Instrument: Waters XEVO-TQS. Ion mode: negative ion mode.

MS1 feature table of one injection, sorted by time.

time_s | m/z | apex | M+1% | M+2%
449 | 253.428 | 2.7e6 | - | -
449 | 257.846 | 2.4e6 | - | -
449 | 253.940 | 2.2e6 | - | -
451 | 234.795 | 7.2e6 | - | -
451 | 233.066 | 6.6e6 | - | -
451 | 234.859 | 6.1e6 | - | -
451 | 230.888 | 5.3e6 | - | -
451 | 230.568 | 4.8e6 | - | -
451 | 316.691 | 3.8e6 | - | -
451 | 278.913 | 3.4e6 | - | -
453 | 233.002 | 8.1e6 | - | -
453 | 487.641 | 7.9e6 | - | -
453 | 232.938 | 7.6e6 | - | -
453 | 487.705 | 6.9e6 | - | -
453 | 488.346 | 6.6e6 | - | -
453 | 488.025 | 6.4e6 | - | -
453 | 232.361 | 6.2e6 | - | -
453 | 487.897 | 5.9e6 | - | -
453 | 487.769 | 5.4e6 | - | -
453 | 312.849 | 3.4e6 | - | -
453 | 230.376 | 3.4e6 | - | -
453 | 236.587 | 3.3e6 | - | -
455 | 487.577 | 8.8e6 | - | -
455 | 234.538 | 6.2e6 | - | -
455 | 234.474 | 5.1e6 | - | -
455 | 488.474 | 4.2e6 | - | -
455 | 312.977 | 3.7e6 | - | -
455 | 283.459 | 3.4e6 | - | -
455 | 278.529 | 3.1e6 | - | -
455 | 236.844 | 2.1e6 | - | -
457 | 232.553 | 6.9e6 | - | -
457 | 232.297 | 4.7e6 | - | -
457 | 326.936 | 3.3e6 | - | -
457 | 283.075 | 3.1e6 | - | -
457 | 327.192 | 2.7e6 | - | -
459 | 232.874 | 1.0e7 | - | -
459 | 232.809 | 9.5e6 | - | -
459 | 234.923 | 8.5e6 | - | -
459 | 313.233 | 4.2e6 | - | -
459 | 278.401 | 3.5e6 | - | -
461 | 278.977 | 3.7e6 | - | -
461 | 312.785 | 3.5e6 | - | -
461 | 341.278 | 3.5e6 | - | -
461 | 316.755 | 3.0e6 | - | -
463 | 230.824 | 5.4e6 | - | -
463 | 234.282 | 5.0e6 | - | -
463 | 231.017 | 4.3e6 | - | -
463 | 312.913 | 3.3e6 | - | -
463 | 312.657 | 3.2e6 | - | -
465 | 327.000 | 3.7e6 | - | -
465 | 212.447 | 3.6e6 | - | -
465 | 297.738 | 3.3e6 | - | -
467 | 235.051 | 4.9e6 | - | -
467 | 257.782 | 4.4e6 | - | -
469 | 136.499 | 1.1e7 | - | -
469 | 137.139 | 9.2e6 | - | -
469 | 136.435 | 9.0e6 | - | -
469 | 257.526 | 8.1e6 | - | -
469 | 257.462 | 7.9e6 | - | -
469 | 137.204 | 6.5e6 | - | -
469 | 340.510 | 6.4e6 | - | -
469 | 257.910 | 5.8e6 | - | -
469 | 253.812 | 5.8e6 | - | -
469 | 340.446 | 5.7e6 | - | -
469 | 278.849 | 5.3e6 | - | -
469 | 257.590 | 5.3e6 | - | -
469 | 310.544 | 5.3e6 | - | -
469 | 278.785 | 5.2e6 | - | -
469 | 313.169 | 5.2e6 | - | -
469 | 253.684 | 5.1e6 | - | -
469 | 253.748 | 4.5e6 | - | -
469 | 376.621 | 4.4e6 | - | -
469 | 253.492 | 4.3e6 | - | -
469 | 253.876 | 4.3e6 | - | -
469 | 297.994 | 4.2e6 | - | -
469 | 326.679 | 4.2e6 | - | -
469 | 159.361 | 3.9e6 | - | -
471 | 232.745 | 7.1e6 | - | -
471 | 297.610 | 4.8e6 | - | -
471 | 459.215 | 4.1e6 | - | -
473 | 232.617 | 7.4e6 | - | -
473 | 159.681 | 6.1e6 | - | -
473 | 230.953 | 5.7e6 | - | -
473 | 379.118 | 5.5e6 | - | -
473 | 230.696 | 5.3e6 | - | -
473 | 278.657 | 3.9e6 | - | -
473 | 227.175 | 3.8e6 | - | -
475 | 378.734 | 5.5e6 | - | -
475 | 378.990 | 5.2e6 | - | -
475 | 278.593 | 5.1e6 | - | -
477 | 379.503 | 5.1e6 | - | -
479 | 473.940 | 9.5e6 | - | -
479 | 474.388 | 9.3e6 | - | -
479 | 474.516 | 8.0e6 | - | -
479 | 378.862 | 5.4e6 | - | -
479 | 326.807 | 3.8e6 | - | -
481 | 474.452 | 1.0e7 | - | -
481 | 474.004 | 1.0e7 | - | -
481 | 473.876 | 1.0e7 | - | -
481 | 378.542 | 1.0e7 | - | -
481 | 473.684 | 1.0e7 | - | -
481 | 378.478 | 9.7e6 | - | -
481 | 474.132 | 9.6e6 | - | -
481 | 474.324 | 9.5e6 | - | -
481 | 473.748 | 9.4e6 | - | -
481 | 472.788 | 9.1e6 | - | -
481 | 474.196 | 8.3e6 | - | -
481 | 474.068 | 7.8e6 | - | -
481 | 472.724 | 7.7e6 | - | -
481 | 378.606 | 7.6e6 | - | -
481 | 473.812 | 7.3e6 | - | -
481 | 378.670 | 7.1e6 | - | -
481 | 474.580 | 6.7e6 | - | -
481 | 379.375 | 6.3e6 | - | -
481 | 276.480 | 4.3e6 | - | -
483 | 377.902 | 1.1e7 | - | -
483 | 379.182 | 7.1e6 | - | -
483 | 159.425 | 5.8e6 | - | -
483 | 378.798 | 5.6e6 | - | -
483 | 278.721 | 5.2e6 | - | -
485 | 379.247 | 7.2e6 | - | -
485 | 379.054 | 6.8e6 | - | -
485 | 379.311 | 6.2e6 | - | -
485 | 178.252 | 5.3e6 | - | -
487 | 213.343 | 5.6e6 | - | -
487 | 253.620 | 5.5e6 | - | -
489 | 249.266 | 5.3e6 | - | -
493 | 187.665 | 4.5e6 | - | -
496 | 160.001 | 7.3e6 | - | -
496 | 181.325 | 6.5e6 | - | -
496 | 316.627 | 5.3e6 | - | -
496 | 113.189 | 3.9e6 | - | -
498 | 179.340 | 1.0e7 | - | -
498 | 156.287 | 5.8e6 | - | -
498 | 188.113 | 5.3e6 | - | -
498 | 316.947 | 5.1e6 | - | -
498 | 197.719 | 4.9e6 | - | -
498 | 163.011 | 3.8e6 | - | -
500 | 212.575 | 1.0e7 | - | -
500 | 147.258 | 7.7e6 | - | -
500 | 158.272 | 6.2e6 | - | -
500 | 162.691 | 5.6e6 | - | -
500 | 197.655 | 5.4e6 | - | -
500 | 187.793 | 5.0e6 | - | -
500 | 146.425 | 4.9e6 | - | -
502 | 378.862 | 5.0e6 | - | -
506 | 227.046 | 1.1e7 | - | -
506 | 224.357 | 1.0e7 | - | -
506 | 226.406 | 1.0e7 | - | -
506 | 135.987 | 1.0e7 | - | -
506 | 136.563 | 9.7e6 | - | -
506 | 135.859 | 8.5e6 | - | -
506 | 227.110 | 8.2e6 | - | -
506 | 316.691 | 7.9e6 | - | -
506 | 317.011 | 7.7e6 | - | -
506 | 226.342 | 7.6e6 | - | -
506 | 393.140 | 7.4e6 | - | -
506 | 250.162 | 7.3e6 | - | -
508 | 461.520 | 9.2e6 | - | -
508 | 264.762 | 7.3e6 | - | -
510 | 249.458 | 1.0e7 | - | -
510 | 159.937 | 7.6e6 | - | -
510 | 393.076 | 7.3e6 | - | -
510 | 159.873 | 7.0e6 | - | -
512 | 327.512 | 9.1e6 | - | -
512 | 316.755 | 8.1e6 | - | -
514 | 249.586 | 1.0e7 | - | -
514 | 424.257 | 8.0e6 | - | -
514 | 159.745 | 7.7e6 | - | -
514 | 392.820 | 7.0e6 | - | -
514 | 424.385 | 6.9e6 | - | -
514 | 424.001 | 6.8e6 | - | -
514 | 410.555 | 6.6e6 | - | -
518 | 248.177 | 1.1e7 | - | -
518 | 341.150 | 1.1e7 | - | -
518 | 159.809 | 7.7e6 | - | -
520 | 341.086 | 1.0e7 | - | -
520 | 250.098 | 9.3e6 | - | -
520 | 248.241 | 8.1e6 | - | -
520 | 392.948 | 7.8e6 | - | -
520 | 449.739 | 7.5e6 | - | -
522 | 265.146 | 9.6e6 | - | -
522 | 265.338 | 6.7e6 | - | -
524 | 448.779 | 9.3e6 | - | -
524 | 450.443 | 7.0e6 | - | -
524 | 159.617 | 6.6e6 | - | -
526 | 396.022 | 1.0e7 | - | -
526 | 395.829 | 9.9e6 | - | -
526 | 450.315 | 9.0e6 | - | -
526 | 126.573 | 8.8e6 | - | -
526 | 265.210 | 8.1e6 | - | -
526 | 147.258 | 7.3e6 | - | -
526 | 449.803 | 7.1e6 | - | -
526 | 450.187 | 6.6e6 | - | -
526 | 450.123 | 6.5e6 | - | -
528 | 396.406 | 8.9e6 | - | -
528 | 409.659 | 8.8e6 | - | -
528 | 410.491 | 8.2e6 | - | -
528 | 227.110 | 6.1e6 | - | -
530 | 297.738 | 1.1e7 | - | -
530 | 312.721 | 1.0e7 | - | -
530 | 136.115 | 1.0e7 | - | -
530 | 159.937 | 7.4e6 | - | -
530 | 265.274 | 7.0e6 | - | -
532 | 169.479 | 1.0e7 | - | -
532 | 449.931 | 1.0e7 | - | -
532 | 135.859 | 9.4e6 | - | -
532 | 136.179 | 8.6e6 | - | -
532 | 395.701 | 8.5e6 | - | -
532 | 316.819 | 8.0e6 | - | -
532 | 450.379 | 7.7e6 | - | -
532 | 126.445 | 7.5e6 | - | -
532 | 450.251 | 7.4e6 | - | -
532 | 449.867 | 7.0e6 | - | -
532 | 159.553 | 6.8e6 | - | -
534 | 340.830 | 9.7e6 | - | -
534 | 127.085 | 9.3e6 | - | -
534 | 127.149 | 8.3e6 | - | -
534 | 316.435 | 7.0e6 | - | -
534 | 396.470 | 6.8e6 | - | -
534 | 393.140 | 6.8e6 | - | -
534 | 393.268 | 6.2e6 | - | -
536 | 396.278 | 1.0e7 | - | -
536 | 341.406 | 1.0e7 | - | -
536 | 249.970 | 1.0e7 | - | -
536 | 126.765 | 1.0e7 | - | -
536 | 340.638 | 9.7e6 | - | -
536 | 297.866 | 9.7e6 | - | -
536 | 340.766 | 9.6e6 | - | -
536 | 341.342 | 9.5e6 | - | -
536 | 313.489 | 9.5e6 | - | -
536 | 340.702 | 9.4e6 | - | -
536 | 264.954 | 9.0e6 | - | -
536 | 265.082 | 8.6e6 | - | -
536 | 424.065 | 8.6e6 | - | -
536 | 62.339 | 8.1e6 | - | -
536 | 423.937 | 8.0e6 | - | -
536 | 316.627 | 7.6e6 | - | -
536 | 449.995 | 7.2e6 | - | -
536 | 135.539 | 7.2e6 | - | -
536 | 179.340 | 7.2e6 | - | -
536 | 397.174 | 5.2e6 | - | -
538 | 449.675 | 1.1e7 | - | -
538 | 298.378 | 1.1e7 | - | -
538 | 135.923 | 1.0e7 | - | -
538 | 135.667 | 9.9e6 | - | -
538 | 135.731 | 8.9e6 | - | -
538 | 340.958 | 8.7e6 | - | -
538 | 424.129 | 7.9e6 | - | -
538 | 423.873 | 7.9e6 | - | -
538 | 226.470 | 7.4e6 | - | -
538 | 493.019 | 5.6e6 | - | -
540 | 249.394 | 1.1e7 | - | -
540 | 341.022 | 1.1e7 | - | -
540 | 126.829 | 1.1e7 | - | -
540 | 297.930 | 9.9e6 | - | -
540 | 213.279 | 9.6e6 | - | -
540 | 120.041 | 9.5e6 | - | -
540 | 126.701 | 9.4e6 | - | -
540 | 135.795 | 9.0e6 | - | -
540 | 424.321 | 7.7e6 | - | -
540 | 159.681 | 7.5e6 | - | -
540 | 298.506 | 6.8e6 | - | -
540 | 182.542 | 5.5e6 | - | -
542 | 212.511 | 9.5e6 | - | -
542 | 127.021 | 9.3e6 | - | -
542 | 395.765 | 9.0e6 | - | -
542 | 298.442 | 8.9e6 | - | -
542 | 135.603 | 8.7e6 | - | -
542 | 212.447 | 7.7e6 | - | -
542 | 493.275 | 7.2e6 | - | -
542 | 120.105 | 6.8e6 | - | -
542 | 492.955 | 6.8e6 | - | -
542 | 493.083 | 6.6e6 | - | -
542 | 763.442 | 6.4e6 | - | -
544 | 327.448 | 1.0e7 | - | -
544 | 297.802 | 1.0e7 | - | -
544 | 340.894 | 8.3e6 | - | -
544 | 395.637 | 6.7e6 | - | -
547 | 700.319 | 1.0e7 | - | -
547 | 700.063 | 9.9e6 | - | -
547 | 699.935 | 9.7e6 | - | -
547 | 699.999 | 9.6e6 | - | -
547 | 700.384 | 9.5e6 | - | -
547 | 492.699 | 8.9e6 | - | -
547 | 698.911 | 8.1e6 | - | -
547 | 119.849 | 7.5e6 | - | -
547 | 492.763 | 7.4e6 | - | -
547 | 160.065 | 5.9e6 | - | -
549 | 490.778 | 1.1e7 | - | -
549 | 700.512 | 1.0e7 | - | -
549 | 763.506 | 8.6e6 | - | -
549 | 700.640 | 8.4e6 | - | -
549 | 492.891 | 7.2e6 | - | -
549 | 493.403 | 7.2e6 | - | -
549 | 805.566 | 7.0e6 | - | -
549 | 493.211 | 6.9e6 | - | -
549 | 805.374 | 6.0e6 | - | -
551 | 255.541 | 7.5e6 | - | -
551 | 805.310 | 7.1e6 | - | -
553 | 164.484 | 1.1e7 | - | -
553 | 167.045 | 1.1e7 | - | -
553 | 264.890 | 9.2e6 | - | -
553 | 255.413 | 9.0e6 | - | -
553 | 255.477 | 7.4e6 | - | -
553 | 255.925 | 7.0e6 | - | -
555 | 187.793 | 6.4e6 | - | -
555 | 158.272 | 4.5e6 | - | -
557 | 159.617 | 7.2e6 | - | -
557 | 159.361 | 4.7e6 | - | -
559 | 136.947 | 1.0e7 | - | -
559 | 137.011 | 1.0e7 | - | -
559 | 136.883 | 9.7e6 | - | -
559 | 132.337 | 9.6e6 | - | -
559 | 135.218 | 9.4e6 | - | -
559 | 136.563 | 9.1e6 | - | -
559 | 136.755 | 9.0e6 | - | -
559 | 136.627 | 8.7e6 | - | -
559 | 136.435 | 8.5e6 | - | -
559 | 136.691 | 8.5e6 | - | -
559 | 137.075 | 7.5e6 | - | -
559 | 136.371 | 7.1e6 | - | -
559 | 133.233 | 6.7e6 | - | -
559 | 136.499 | 5.7e6 | - | -
559 | 135.282 | 4.5e6 | - | -
559 | 136.307 | 3.6e6 | - | -
559 | 159.297 | 3.2e6 | - | -
561 | 305.229 | 1.1e7 | - | -
561 | 304.461 | 9.4e6 | - | -
561 | 147.258 | 9.1e6 | - | -
561 | 146.425 | 8.7e6 | - | -
561 | 147.322 | 6.8e6 | - | -
561 | 137.139 | 5.2e6 | - | -
561 | 161.666 | 4.0e6 | - | -
561 | 345.632 | 2.4e6 | - | -
563 | 190.611 | 1.0e7 | - | -
563 | 190.931 | 9.7e6 | - | -
563 | 190.867 | 9.3e6 | - | -
563 | 191.187 | 8.7e6 | - | -
563 | 190.547 | 8.5e6 | - | -
563 | 191.123 | 8.1e6 | - | -
563 | 232.809 | 5.7e6 | - | -
563 | 191.251 | 5.7e6 | - | -
563 | 257.846 | 3.4e6 | - | -
563 | 235.115 | 3.4e6 | - | -
563 | 233.130 | 3.3e6 | - | -
563 | 208.028 | 3.3e6 | - | -
563 | 100.829 | 2.8e6 | - | -
565 | 232.681 | 7.2e6 | - | -
565 | 232.745 | 6.7e6 | - | -
565 | 232.617 | 6.6e6 | - | -
565 | 234.859 | 6.4e6 | - | -
565 | 233.002 | 5.7e6 | - | -
565 | 234.474 | 5.2e6 | - | -
565 | 234.987 | 5.0e6 | - | -
565 | 234.923 | 4.6e6 | - | -
565 | 234.795 | 4.3e6 | - | -
565 | 161.538 | 4.2e6 | - | -
565 | 235.051 | 4.1e6 | - | -
565 | 230.632 | 4.0e6 | - | -
565 | 234.346 | 3.4e6 | - | -
567 | 254.837 | 1.9e6 | - | -
569 | 62.275 | 3.7e6 | - | -
569 | 282.819 | 2.6e6 | - | -
571 | 254.901 | 2.3e6 | - | -
571 | 61.443 | 2.0e6 | - | -
571 | 255.029 | 1.8e6 | - | -
573 | 60.738 | 2.0e6 | - | -
573 | 123.883 | 1.2e6 | - | -
575 | 297.034 | 1.2e6 | - | -
577 | 123.947 | 1.3e6 | - | -
579 | 61.507 | 3.4e6 | - | -
581 | 296.713 | 1.6e6 | - | -
591 | 190.803 | 1.1e6 | - | -
